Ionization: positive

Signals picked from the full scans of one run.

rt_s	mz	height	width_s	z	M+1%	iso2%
360	139.026	9.1e0	5	-	-	-
361	112.021	1.8e1	4	-	-	-
361	211.139	1.3e1	5	-	-	-
362	158.010	2.6e1	8	-	-	-
362	145.931	1.3e1	8	-	-	-
363	141.964	4.4e1	33	-	-	-
363	156.972	1.1e1	6	-	-	-
364	114.974	1.4e1	7	-	-	-
364	775.224	2.0e1	5	-	-	-
365	171.996	1.5e1	8	-	-	-
365	139.991	1.0e1	2	-	-	-
366	111.524	9.1e0	9	-	-	-
367	112.960	1.3e1	10	-	-	-
368	629.138	1.7e1	4	-	-	-
368	1048.418	1.9e1	4	-	-	-
368	145.933	1.6e1	6	-	-	-
370	115.967	1.9e1	9	-	-	-
370	159.968	1.5e1	8	-	-	-
370	117.963	1.2e1	3	-	-	-
370	186.962	4.4e1	11	-	-	-
371	169.979	1.4e1	10	-	-	-
372	130.014	1.6e1	14	-	-	-
373	112.018	2.6e1	19	-	-	-
374	186.960	4.8e1	5	-	-	-
375	342.322	1.2e1	6	-	-	-
378	158.007	2.8e1	14	-	-	-
378	159.971	1.6e1	14	-	-	-
378	154.995	1.4e1	6	-	-	-
379	145.933	1.2e1	5	-	-	-
380	457.109	1.2e1	3	-	-	-
380	169.980	1.2e1	5	-	-	-
381	430.135	2.7e1	4	-	-	-
381	143.968	1.1e1	5	-	-	-
381	139.995	1.0e1	8	-	-	-
381	179.144	1.7e1	3	-	-	-
381	431.139	1.5e1	3	-	-	-
381	478.147	1.4e1	5	-	-	-
383	177.058	1.9e1	7	-	-	-
383	802.236	1.8e1	4	-	-	-
384	832.169	1.1e1	4	-	-	-
384	158.009	2.3e1	3	-	-	-
385	111.986	2.7e1	9	-	-	-
385	111.522	9.9e0	5	-	-	-
386	778.227	2.2e1	5	-	-	-
386	547.305	1.9e1	4	-	-	-
386	873.193	5.1e1	7	1	49	-
386	803.212	1.8e1	4	-	-	-
387	112.018	2.9e1	20	-	-	-
387	547.288	2.5e1	7	-	-	-
387	110.020	2.2e1	19	-	-	-
387	255.215	1.6e1	3	-	-	-
387	824.314	1.4e1	3	-	-	-
387	182.983	1.2e1	8	-	-	-
387	156.973	1.3e1	4	-	-	-
387	760.243	1.1e1	5	-	-	-
388	143.959	9.2e0	6	-	-	-
389	158.006	2.7e1	6	-	-	-
390	102.017	1.5e1	4	-	-	-
390	114.976	1.3e1	17	-	-	-
390	112.958	1.0e1	7	-	-	-
390	130.010	1.6e1	9	-	-	-
391	115.971	1.7e1	6	-	-	-
391	115.968	1.8e1	27	-	-	-
391	100.510	1.6e1	8	-	-	-
391	169.981	1.6e1	5	-	-	-
393	141.964	4.0e1	49	-	-	-
394	171.995	1.4e1	6	-	-	-
394	111.524	1.1e1	7	-	-	-
397	315.236	1.2e1	6	-	-	-
397	549.315	1.5e1	4	-	-	-
397	145.942	1.2e1	4	-	-	-
397	143.043	1.0e1	5	-	-	-
398	186.963	5.1e1	17	-	-	-
398	159.974	1.4e1	4	-	-	-
398	171.998	1.6e1	8	-	-	-
401	550.300	9.1e0	3	-	-	-
401	156.977	1.4e1	4	-	-	-
401	182.994	1.0e1	5	-	-	-
402	111.987	2.5e1	11	-	-	-
402	557.165	9.1e0	6	-	-	-
403	145.936	2.1e1	3	-	-	-
403	112.963	1.3e1	2	-	-	-
404	100.510	1.4e1	6	-	-	-
406	139.986	1.1e1	4	-	-	-
406	114.974	1.1e1	11	-	-	-
407	241.891	1.2e1	15	-	-	-
408	145.934	1.4e1	3	-	-	-
408	156.978	1.6e1	6	-	-	-
409	186.960	5.1e1	10	-	-	-
409	158.007	3.3e1	33	-	-	-
409	156.974	1.2e1	8	-	-	-
409	126.963	9.7e0	3	-	-	-
410	171.998	1.8e1	4	-	-	-
410	100.510	1.7e1	24	-	-	-
410	117.932	1.3e1	5	-	-	-
411	130.012	1.8e1	19	-	-	-
411	139.988	1.2e1	7	-	-	-
412	139.993	1.2e1	9	-	-	-
412	143.042	9.1e0	4	-	-	-
416	154.996	1.6e1	6	-	-	-
416	171.995	1.7e1	4	-	-	-
416	156.969	1.2e1	4	-	-	-
417	186.964	4.2e1	9	-	-	-
417	102.018	1.2e1	5	-	-	-
418	159.966	1.3e1	8	-	-	-
418	112.959	1.2e1	6	-	-	-
419	145.933	1.6e1	6	-	-	-
419	114.971	1.2e1	3	-	-	-
420	111.988	2.6e1	9	-	-	-
420	169.984	2.0e1	15	-	-	-
420	172.001	1.5e1	5	-	-	-
421	186.959	4.3e1	5	-	-	-
422	145.938	1.4e1	4	-	-	-
422	130.009	1.5e1	3	-	-	-
423	115.968	2.0e1	14	-	-	-
423	126.964	1.0e1	6	-	-	-
424	141.967	3.3e1	13	-	-	-
424	130.012	1.6e1	6	-	-	-
425	171.998	1.9e1	5	-	-	-
427	149.133	1.4e1	4	-	-	-
428	112.963	1.8e1	4	-	-	-
428	294.225	1.7e1	3	-	-	-
428	102.016	1.2e1	4	-	-	-
430	154.994	1.8e1	6	-	-	-
430	159.970	1.3e1	4	-	-	-
431	383.158	3.2e1	10	-	-	-
431	156.978	1.0e1	5	-	-	-
432	294.220	2.5e1	7	-	-	-
432	139.988	1.7e1	4	-	-	-
433	149.134	2.3e1	4	-	-	-
433	195.144	5.1e1	6	-	-	-
433	266.065	3.5e1	8	-	-	-
433	102.016	1.4e1	9	-	-	-
433	145.932	1.3e1	4	-	-	-
434	385.162	1.8e1	2	-	-	-
434	257.202	2.4e1	5	-	-	-
434	169.979	2.1e1	2	-	-	-
434	115.968	1.8e1	10	-	-	-
435	143.966	1.1e1	4	-	-	-
435	154.993	1.6e1	6	-	-	-
436	497.158	1.5e1	11	-	-	-
436	112.961	1.2e1	5	-	-	-
436	130.011	1.6e1	19	-	-	-
436	241.886	1.3e1	10	-	-	-
437	111.987	2.9e1	22	-	-	-
437	169.984	1.6e1	6	-	-	-
438	182.988	1.9e1	6	-	-	-
440	112.961	2.2e1	3	-	-	-
440	528.175	2.0e1	4	-	-	-
440	100.512	1.9e1	14	-	-	-
440	111.521	1.4e1	10	-	-	-
440	241.891	1.0e1	5	-	-	-
442	158.007	2.7e1	17	-	-	-
443	156.973	1.3e1	4	-	-	-
444	171.997	1.6e1	12	-	-	-
445	141.964	4.2e1	33	-	-	-
446	115.971	1.6e1	7	-	-	-
446	172.002	1.2e1	6	-	-	-
448	110.021	2.8e1	18	-	-	-
448	169.981	1.8e1	4	-	-	-
448	112.957	1.2e1	7	-	-	-
449	147.123	1.6e1	7	-	-	-
449	111.521	1.0e1	4	-	-	-
449	158.009	2.2e1	2	-	-	-
449	139.027	9.1e0	5	-	-	-
450	145.937	1.3e1	5	-	-	-
451	165.135	2.0e1	6	-	-	-
452	111.525	1.3e1	4	-	-	-
452	715.408	1.3e1	2	-	-	-
452	277.226	4.9e1	3	-	-	-
453	143.965	1.7e1	5	-	-	-
453	100.514	1.7e1	4	-	-	-
453	130.015	1.2e1	6	-	-	-
454	115.968	2.1e1	8	-	-	-
454	159.966	1.2e1	3	-	-	-
455	169.984	1.9e1	9	-	-	-
455	154.991	1.9e1	4	-	-	-
455	147.125	1.5e1	4	-	-	-
455	114.973	1.0e1	6	-	-	-
456	266.065	2.9e1	7	-	-	-
456	308.097	1.4e1	3	-	-	-
456	177.133	1.3e1	4	-	-	-
456	612.304	1.2e1	6	-	-	-
456	182.962	1.0e1	4	-	-	-
456	158.011	2.0e1	6	-	-	-
456	102.012	1.1e1	10	-	-	-
456	156.972	9.1e0	4	-	-	-
457	119.087	2.2e1	4	-	-	-
457	111.987	2.1e1	7	-	-	-
457	154.994	1.7e1	8	-	-	-
457	100.509	1.3e1	7	-	-	-
457	105.071	1.0e1	3	-	-	-
458	196.146	1.2e1	6	-	-	-
458	159.122	1.7e1	8	-	-	-
459	158.006	2.5e1	11	-	-	-
459	483.241	1.1e1	2	-	-	-
459	366.154	3.5e1	11	-	-	-
459	387.176	2.9e1	10	-	-	-
459	135.116	1.5e1	4	-	-	-
459	367.166	1.4e1	6	-	-	-
